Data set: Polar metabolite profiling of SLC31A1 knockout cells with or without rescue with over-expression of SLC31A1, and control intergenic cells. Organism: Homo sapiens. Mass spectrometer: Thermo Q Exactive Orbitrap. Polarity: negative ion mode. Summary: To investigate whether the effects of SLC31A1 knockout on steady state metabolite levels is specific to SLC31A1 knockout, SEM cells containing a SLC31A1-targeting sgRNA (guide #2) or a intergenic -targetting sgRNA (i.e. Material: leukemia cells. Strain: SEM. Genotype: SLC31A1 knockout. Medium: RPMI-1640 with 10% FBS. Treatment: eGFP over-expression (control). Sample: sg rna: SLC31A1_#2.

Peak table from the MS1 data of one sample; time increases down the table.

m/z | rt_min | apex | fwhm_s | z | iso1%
232.925 | 0.07 | 3.4e5 | 4 | - | -
114.936 | 0.30 | 9.1e5 | 31 | - | -
105.936 | 0.30 | 4.4e5 | 94 | - | -
232.925 | 0.33 | 2.1e6 | 3 | - | -
154.948 | 0.33 | 1.3e6 | 6 | - | -
292.892 | 0.33 | 8.0e5 | 3 | - | -
370.870 | 0.33 | 6.5e5 | 4 | - | -
310.903 | 0.33 | 4.7e5 | 4 | - | -
194.940 | 0.33 | 4.5e5 | 6 | - | -
85.004 | 0.40 | 3.6e5 | 74 | - | -
178.062 | 0.40 | 3.0e5 | 7 | - | -
232.925 | 0.48 | 9.9e5 | 3 | - | -
292.892 | 0.48 | 3.5e5 | 3 | - | -
109.041 | 0.53 | 2.4e6 | 7 | - | -
121.052 | 0.53 | 1.9e6 | 9 | - | -
136.052 | 0.53 | 1.4e6 | 9 | - | -
232.925 | 0.53 | 7.8e5 | 3 | - | -
108.021 | 0.53 | 7.8e5 | 7 | - | -
125.036 | 0.53 | 6.8e5 | 9 | - | -
107.025 | 0.53 | 6.2e5 | 7 | - | -
152.047 | 0.53 | 5.3e5 | 7 | - | -
113.036 | 0.53 | 4.3e5 | 7 | - | -
138.031 | 0.53 | 3.4e5 | 16 | - | -
166.062 | 0.55 | 4.7e5 | 10 | - | -
107.036 | 0.58 | 3.6e6 | 16 | - | -
132.057 | 0.58 | 3.2e6 | 10 | - | -
171.068 | 0.58 | 1.8e6 | 10 | - | -
148.052 | 0.58 | 1.7e6 | 10 | - | -
122.036 | 0.58 | 1.6e6 | 10 | - | -
163.063 | 0.58 | 1.5e6 | 10 | - | -
145.052 | 0.58 | 1.5e6 | 10 | - | -
134.036 | 0.58 | 1.4e6 | 10 | - | -
133.052 | 0.58 | 1.2e6 | 10 | - | -
157.052 | 0.58 | 1.2e6 | 10 | - | -
130.041 | 0.58 | 1.1e6 | 10 | - | -
131.037 | 0.58 | 1.1e6 | 10 | - | -
175.063 | 0.58 | 1.1e6 | 10 | - | -
118.041 | 0.58 | 1.0e6 | 10 | - | -
159.068 | 0.58 | 1.0e6 | 10 | - | -
232.925 | 0.58 | 9.6e5 | 3 | - | -
